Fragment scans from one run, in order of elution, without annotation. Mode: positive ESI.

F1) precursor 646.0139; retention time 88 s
mz,intensity
644.008,100
622.028,10
617.019,10
577.381,10
530.843,9
530.320,9
527.963,9
497.693,10
494.828,11
462.289,16
443.451,9
383.246,10
376.921,11
370.431,10
357.981,11
355.181,11
323.217,9
278.043,10
241.972,13
169.122,10
162.985,12
113.980,9

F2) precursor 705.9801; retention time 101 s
mz,intensity
705.972,16
666.002,11
645.002,40
644.008,100
640.876,11
622.033,18
602.026,17
581.999,17
580.552,10
574.296,10
530.889,15
498.003,13
468.850,10
466.440,11
440.426,11
423.689,10
412.401,10
402.383,10
335.165,10
310.145,12
229.032,12
136.064,11

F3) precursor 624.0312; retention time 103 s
mz,intensity
624.033,2
622.028,100
558.014,6
541.009,3
540.006,14
477.990,7
475.993,3
455.986,3
415.972,2
393.968,3
331.952,2

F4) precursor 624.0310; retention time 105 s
mz,intensity
624.035,3
622.029,100
558.016,4
541.010,2
540.005,13
477.989,6
475.993,3
455.984,2
413.975,3
393.967,3
331.953,2

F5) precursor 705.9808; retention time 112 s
mz,intensity
705.987,10
688.500,9
646.023,10
644.006,100
622.011,18
602.014,15
590.782,9
548.215,8
533.943,9
504.397,8
500.930,10
477.570,9
476.340,11
456.471,11
452.817,9
450.985,11
449.460,10
423.861,11
414.935,8
412.891,8
404.962,9
313.195,10

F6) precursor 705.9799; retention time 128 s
mz,intensity
705.975,24
671.751,10
646.024,9
645.012,9
644.011,100
629.101,9
623.013,10
618.899,11
602.003,10
554.051,9
531.939,8
517.461,8
508.109,9
496.756,8
480.527,9
479.529,11
455.068,10
450.503,9
434.926,8
409.078,12
370.964,12
136.067,10

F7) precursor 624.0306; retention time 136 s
mz,intensity
624.033,3
622.028,100
558.013,5
540.005,12
477.989,6
475.992,3
455.985,3
413.977,2
393.968,3

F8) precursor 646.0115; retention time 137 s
mz,intensity
644.007,100
631.804,10
623.021,9
597.354,9
583.033,11
582.005,10
550.015,11
537.189,9
488.579,10
472.572,10
457.423,9
441.241,9
423.861,10
392.448,11
390.918,10
385.986,10
374.938,14
337.203,9
335.850,10
247.119,11
211.997,10
204.103,10

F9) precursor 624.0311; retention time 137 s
mz,intensity
624.029,3
622.029,100
558.014,5
540.004,14
477.988,6
475.994,4
455.986,3
415.973,2
413.977,3
393.972,3

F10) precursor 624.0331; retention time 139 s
mz,intensity
624.033,3
622.030,100
558.018,6
541.008,2
540.006,13
477.989,5
475.991,3
455.986,3
413.975,2
393.968,3
331.954,2

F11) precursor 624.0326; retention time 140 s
mz,intensity
624.031,3
622.030,100
558.018,4
541.004,2
540.007,14
477.990,6
475.992,4
455.985,2
415.973,3
413.977,2
393.971,3
331.953,2

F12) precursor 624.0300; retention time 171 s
mz,intensity
624.033,4
622.028,100
558.017,5
540.005,14
477.988,5
475.991,4
455.987,2
415.970,3
393.970,4
331.953,2

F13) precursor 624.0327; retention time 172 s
mz,intensity
624.032,3
622.029,100
558.016,5
540.005,14
477.987,6
475.995,4
455.985,3
413.974,2
393.970,3
331.952,3

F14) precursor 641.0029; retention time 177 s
mz,intensity
602.030,100
593.334,48
583.259,45
562.005,48
529.743,43
496.960,47
490.852,48
476.861,49
471.068,46
456.904,72
430.897,47
421.423,44
406.871,48
395.930,49
394.181,50
340.957,45
316.989,48
304.826,51
275.200,45
251.027,53
218.162,58
199.068,47

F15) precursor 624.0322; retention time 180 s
mz,intensity
624.032,2
622.028,100
558.015,5
541.005,3
540.006,11
477.988,5
475.990,3
455.986,3
393.969,4

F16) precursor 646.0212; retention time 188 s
mz,intensity
644.007,100
622.023,35
599.638,16
585.193,15
539.698,15
535.858,16
507.320,15
447.416,15
441.015,18
433.031,16
426.311,16
406.964,17
405.912,16
405.247,15
400.720,19
365.396,15
360.917,16
323.245,15
286.129,16
234.943,23
218.162,15
112.050,15

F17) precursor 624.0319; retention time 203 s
mz,intensity
624.030,3
622.028,100
558.015,5
540.004,14
477.988,5
475.991,4
455.985,2
413.975,2
393.969,3

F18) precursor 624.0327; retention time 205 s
mz,intensity
624.030,4
622.028,100
558.015,5
540.005,14
477.989,7
475.992,3
455.988,4
415.972,3
413.978,2
393.970,4

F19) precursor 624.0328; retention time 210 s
mz,intensity
624.032,3
622.028,100
558.014,5
540.005,13
477.989,4
475.995,3
455.985,2
393.973,2

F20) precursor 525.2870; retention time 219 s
mz,intensity
525.286,100
490.826,2
446.306,3
442.706,2
347.171,3
343.107,2
330.138,2
318.952,2
295.886,3
275.052,3
263.000,2
198.106,3
195.087,4
187.111,3
171.001,3
159.093,3
158.102,2
157.099,3
141.069,3
133.070,3
130.070,2
129.101,4

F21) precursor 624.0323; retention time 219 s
mz,intensity
624.029,2
622.029,100
558.015,4
541.004,3
540.005,12
477.989,5
475.992,3
413.976,2
393.970,2
331.954,2

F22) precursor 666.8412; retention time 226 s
mz,intensity
624.031,12
623.035,23
622.028,100
587.227,15
559.663,14
538.833,12
535.130,14
530.926,11
515.796,11
457.992,11
448.828,11
435.715,11
429.419,11
375.941,12
358.908,11
310.107,15
227.101,11
220.092,11
157.071,11
153.066,11
130.116,11
110.072,12

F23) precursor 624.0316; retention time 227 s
mz,intensity
624.031,2
622.029,100
558.014,5
541.009,2
540.005,13
477.988,4
475.992,3
455.989,3
393.967,3

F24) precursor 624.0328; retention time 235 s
mz,intensity
624.029,3
622.029,100
558.015,4
541.010,2
540.007,11
477.988,5
475.992,4
455.988,3
413.975,2
393.970,2

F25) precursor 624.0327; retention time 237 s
mz,intensity
624.032,3
622.029,100
558.015,4
540.006,12
477.989,5
475.992,2
455.985,3
415.972,2
393.970,4

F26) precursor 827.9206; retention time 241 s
mz,intensity
705.365,21
624.984,18
619.308,18
610.349,19
544.256,19
544.207,23
497.229,16
442.239,22
424.201,16
373.184,17
258.151,17
244.127,19
240.134,31
226.121,18
217.085,21
213.090,28
212.099,20
211.144,16
130.105,17
129.102,100
104.057,18
102.053,18

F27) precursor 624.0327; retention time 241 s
mz,intensity
624.034,3
622.029,100
558.013,4
541.007,2
540.005,13
477.988,5
475.994,2
413.976,2
393.970,3
331.953,2

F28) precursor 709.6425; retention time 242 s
mz,intensity
685.354,28
655.521,26
650.319,24
586.246,30
544.201,30
543.271,58
442.232,26
344.125,29
337.145,25
314.167,24
244.127,59
241.139,33
241.079,24
240.134,31
240.105,30
226.116,72
217.075,42
213.086,53
187.143,25
185.091,35
129.102,100
106.051,25

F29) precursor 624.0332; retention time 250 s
mz,intensity
624.036,3
622.028,100
558.016,4
540.005,12
477.989,6
475.992,3
413.977,2
393.970,2

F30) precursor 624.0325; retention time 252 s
mz,intensity
624.034,3
622.029,100
558.018,4
541.010,2
540.006,15
477.990,6
475.992,4
455.987,3
393.973,2

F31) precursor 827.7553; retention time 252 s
mz,intensity
773.888,11
769.386,13
748.368,11
656.341,10
629.366,11
622.022,11
619.303,12
415.166,14
387.142,14
355.156,11
244.128,15
243.134,13
240.132,23
226.117,33
217.079,24
213.087,12
187.144,12
187.071,11
183.150,18
159.074,14
129.102,100
106.049,13

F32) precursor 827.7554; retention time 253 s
mz,intensity
778.384,11
774.165,10
748.341,11
585.249,12
544.209,12
373.175,11
368.199,10
313.189,13
274.103,12
258.142,15
244.129,19
240.131,12
227.119,12
227.060,10
215.136,12
213.086,16
211.143,12
187.066,16
185.090,10
183.147,13
130.106,14
129.103,100

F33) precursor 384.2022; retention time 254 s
mz,intensity
384.203,100
342.241,19
339.067,23
331.214,41
330.159,18
314.201,25
313.201,29
311.141,20
310.050,25
295.194,34
285.130,20
283.010,18
282.846,19
279.995,20
262.979,25
262.924,23
229.922,29
202.956,20
195.045,19
190.983,20
190.047,20
136.078,33

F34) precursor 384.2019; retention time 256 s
mz,intensity
384.201,100
381.716,23
361.238,21
361.019,22
360.242,31
345.223,23
337.212,24
331.218,27
303.012,20
295.189,32
283.144,27
282.950,20
282.144,22
239.240,21
221.028,25
215.995,21
206.928,24
196.915,21
183.098,23
168.984,23
156.080,21
147.040,22

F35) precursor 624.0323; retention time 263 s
mz,intensity
624.034,3
622.029,100
558.016,5
541.004,2
540.005,11
477.989,4
475.993,4
455.986,3
393.971,4

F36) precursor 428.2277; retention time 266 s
mz,intensity
428.227,100
425.727,7
425.234,8
401.087,8
376.898,8
347.155,8
340.089,8
331.212,10
324.044,8
305.153,8
296.191,9
286.863,9
266.897,8
262.125,8
220.088,9
209.841,8
207.060,7
192.980,10
186.915,7
177.116,7
143.082,7
131.051,7

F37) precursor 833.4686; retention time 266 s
mz,intensity
833.465,100
758.642,10
706.904,10
688.322,9
673.956,11
667.960,10
623.746,13
537.448,9
533.276,10
513.259,10
475.818,10
473.919,10
454.924,9
444.231,11
394.940,10
258.956,10
229.026,11
227.062,9
226.125,21
211.129,10
136.076,14
129.101,14

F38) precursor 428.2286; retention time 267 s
mz,intensity
428.227,100
426.204,15
425.213,24
403.726,17
337.673,14
332.206,14
324.101,16
316.954,13
298.886,13
295.000,13
291.945,15
278.098,15
275.118,13
271.105,13
252.865,13
233.095,14
227.985,15
217.146,14
213.152,13
159.008,14
155.030,15
136.081,15

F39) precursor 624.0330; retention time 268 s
mz,intensity
624.032,2
622.028,100
558.014,4
541.011,2
540.005,12
477.989,5
475.992,3
415.971,3
393.968,3

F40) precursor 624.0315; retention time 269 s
mz,intensity
624.033,3
622.028,100
558.015,5
540.005,15
477.989,7
475.992,4
455.988,3
415.973,3
413.974,2
393.970,2

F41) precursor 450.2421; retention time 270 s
mz,intensity
450.242,100
448.242,11
447.727,7
447.231,29
427.207,7
365.206,10
359.249,8
325.195,7
296.082,7
295.322,7
283.138,7
282.354,8
276.178,8
262.117,12
233.068,7
221.034,8
211.155,7
177.110,10
174.080,7
149.013,8
147.071,7
87.026,7

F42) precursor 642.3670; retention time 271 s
mz,intensity
640.000,78
602.025,99
539.573,79
539.339,92
514.211,75
513.286,94
459.261,71
416.270,70
410.250,82
385.955,79
381.206,95
370.179,84
348.893,74
332.997,70
328.119,71
325.192,76
232.097,69
230.160,74
229.112,100
226.121,99
187.072,80
129.100,86

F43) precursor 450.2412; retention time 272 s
mz,intensity
450.242,100
447.721,22
419.762,16
338.200,12
331.198,14
312.090,13
304.063,14
286.955,14
284.133,13
268.966,15
230.058,12
220.931,16
219.086,12
201.121,14
201.013,15
185.097,14
182.994,13
182.061,15
173.131,13
167.091,13
152.058,12
106.071,14

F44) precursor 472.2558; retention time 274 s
mz,intensity
472.256,100
470.244,10
469.237,8
447.728,6
392.918,7
389.144,10
377.227,6
352.430,6
341.237,9
339.221,6
306.100,6
277.056,6
251.115,7
246.991,6
240.115,6
218.088,7
217.029,6
216.923,6
197.141,8
177.111,9
144.079,12
101.069,6

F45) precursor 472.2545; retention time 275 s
mz,intensity
472.254,100
470.257,4
469.747,6
469.253,4
457.768,4
438.111,4
385.962,4
329.209,5
326.100,4
324.901,4
319.204,5
309.164,4
257.954,4
246.919,4
231.073,4
227.955,4
218.094,4
215.098,4
153.983,5
144.072,7
134.994,4
133.090,6

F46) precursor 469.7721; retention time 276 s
mz,intensity
451.192,79
447.253,66
444.781,69
437.720,78
431.186,66
425.223,69
406.004,65
372.192,84
363.925,71
341.274,64
337.925,71
337.200,100
327.964,75
324.911,69
299.020,81
270.159,74
244.134,75
196.082,65
178.108,70
163.033,76
136.074,66
128.054,75

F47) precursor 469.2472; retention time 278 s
mz,intensity
469.242,100
434.146,22
432.183,20
383.920,27
371.251,21
357.172,20
342.396,20
339.207,20
329.050,19
321.209,30
308.266,22
299.003,20
292.963,20
284.949,22
277.984,22
257.041,21
250.025,20
215.133,24
204.900,23
173.008,21
116.952,21
110.018,20

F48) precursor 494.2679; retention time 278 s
mz,intensity
494.268,100
492.270,4
491.751,6
491.266,7
429.481,4
395.190,3
394.703,3
364.947,3
349.177,4
321.123,3
310.875,3
310.208,4
299.993,3
288.988,3
284.956,3
258.924,3
256.126,3
218.099,3
185.054,3
177.109,4
163.130,4
159.096,3

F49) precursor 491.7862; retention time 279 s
mz,intensity
474.734,48
451.230,48
430.484,53
343.845,46
325.866,60
324.087,46
303.900,48
301.123,49
277.101,49
261.132,69
258.924,53
246.951,44
198.137,46
195.067,49
185.078,45
178.117,54
177.109,65
133.087,100
129.102,47
125.970,49
120.082,78
110.070,47

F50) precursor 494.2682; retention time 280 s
mz,intensity
494.267,100
491.755,5
491.262,8
486.721,4
453.770,5
411.505,5
389.992,4
366.203,5
364.674,5
357.993,5
320.863,4
289.861,5
283.865,5
277.109,5
225.107,5
183.096,4
159.095,4
155.084,5
133.085,4
132.076,5
130.086,5
107.965,4

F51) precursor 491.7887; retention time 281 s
mz,intensity
469.240,60
445.394,62
385.107,61
373.702,62
352.901,60
280.035,66
277.103,71
271.968,66
269.871,68
267.168,61
244.972,66
240.109,63
214.092,61
203.124,66
195.112,61
179.129,64
177.107,93
166.091,58
160.053,68
139.057,89
133.088,100
120.081,83

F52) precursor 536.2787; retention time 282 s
mz,intensity
447.264,15
446.259,60
428.248,16
359.184,19
359.056,18
358.215,17
350.758,16
348.192,17
282.147,25
279.115,24
252.125,36
251.119,100
248.156,48
233.157,24
206.101,39
185.091,18
181.096,17
147.114,18
129.101,50
120.080,30
105.071,21
104.052,24

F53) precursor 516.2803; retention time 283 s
mz,intensity
516.281,100
514.774,5
514.289,4
513.770,3
513.271,3
513.223,3
491.258,4
480.885,3
477.888,3
439.729,3
365.979,3
354.368,3
349.820,3
293.151,3
271.082,3
250.878,2
246.985,4
238.059,2
202.121,3
122.063,3
120.087,3
110.070,3

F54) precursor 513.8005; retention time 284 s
mz,intensity
497.218,58
491.760,54
423.690,54
399.920,67
399.200,60
393.202,61
366.901,56
351.899,63
343.886,56
320.981,62
292.112,55
271.135,57
259.116,63
251.958,59
248.294,56
205.086,65
185.094,54
150.932,61
146.057,59
144.075,100
142.089,54
129.101,63

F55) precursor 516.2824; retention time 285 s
mz,intensity
516.280,100
514.773,6
513.271,8
488.254,4
466.215,4
430.145,5
354.162,4
353.088,4
330.347,5
330.083,5
329.169,4
289.956,4
269.133,4
262.119,4
222.142,4
220.931,5
213.087,4
189.123,5
146.004,4
144.082,6
130.998,4
120.084,4

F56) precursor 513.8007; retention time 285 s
mz,intensity
491.774,61
485.909,60
478.236,59
459.708,69
423.968,60
396.952,61
393.206,92
368.962,61
356.030,63
337.210,78
321.002,59
319.973,57
312.948,63
285.961,57
266.982,65
233.065,100
210.133,57
205.950,59
188.109,58
177.111,57
166.089,68
133.088,87

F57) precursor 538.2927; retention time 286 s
mz,intensity
538.292,100
536.792,4
536.296,4
535.791,9
535.286,6
531.224,3
525.295,4
493.970,4
446.262,5
435.233,3
348.161,3
330.176,3
307.941,3
303.868,4
268.982,3
252.117,3
251.118,5
222.953,3
206.105,5
177.110,4
149.016,3
144.075,5

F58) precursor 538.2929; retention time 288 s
mz,intensity
538.293,100
535.289,5
533.101,4
469.807,4
378.976,4
340.179,3
337.164,3
322.194,3
299.926,3
276.959,3
272.960,3
251.147,4
251.119,6
233.086,3
206.093,3
201.129,3
200.142,3
183.150,3
169.060,3
133.084,4
129.100,5
120.080,4

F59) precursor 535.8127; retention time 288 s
mz,intensity
482.768,55
479.232,54
416.502,65
404.094,56
375.713,54
375.424,58
374.118,76
297.048,54
285.144,55
264.125,64
262.125,73
251.118,55
248.160,86
206.104,84
181.097,54
171.063,58
166.086,56
156.949,55
154.053,54
129.107,76
120.081,100
111.041,63

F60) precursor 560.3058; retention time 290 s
mz,intensity
560.307,100
558.311,3
557.298,7
502.718,3
487.907,4
447.252,3
438.824,3
402.955,4
385.470,3
375.131,3
369.096,3
316.911,3
308.102,3
301.085,4
262.120,3
237.115,3
221.139,4
194.928,3
188.101,6
157.138,3
144.081,3
134.089,3

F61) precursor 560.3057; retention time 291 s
mz,intensity
560.305,100
558.303,5
557.804,6
557.310,4
554.013,3
532.454,3
465.418,3
462.689,3
412.026,2
391.039,2
381.689,2
344.317,2
334.084,2
324.682,2
319.165,3
313.089,3
270.945,3
266.137,2
240.109,2
167.081,2
133.086,5
129.110,2

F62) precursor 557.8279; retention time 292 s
mz,intensity
534.849,35
480.209,32
451.488,32
421.014,32
416.287,43
405.876,32
395.704,32
379.023,36
366.150,32
312.663,33
281.085,35
280.992,35
236.952,33
210.115,32
201.053,36
188.106,31
183.139,33
166.094,59
155.065,34
144.075,100
122.063,33
119.049,33

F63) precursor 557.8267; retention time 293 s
mz,intensity
536.291,58
446.966,60
445.104,59
413.210,57
389.929,59
361.174,61
344.037,61
324.861,64
319.236,60
312.987,63
304.153,60
303.938,63
254.165,63
234.072,59
186.943,62
177.107,74
146.098,61
133.084,85
129.103,100
120.079,69
120.052,68
102.067,63

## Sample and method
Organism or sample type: Homo sapiens
MS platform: maXis
Material: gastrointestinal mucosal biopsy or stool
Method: aqueous extract, maXis
Data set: Human dataset
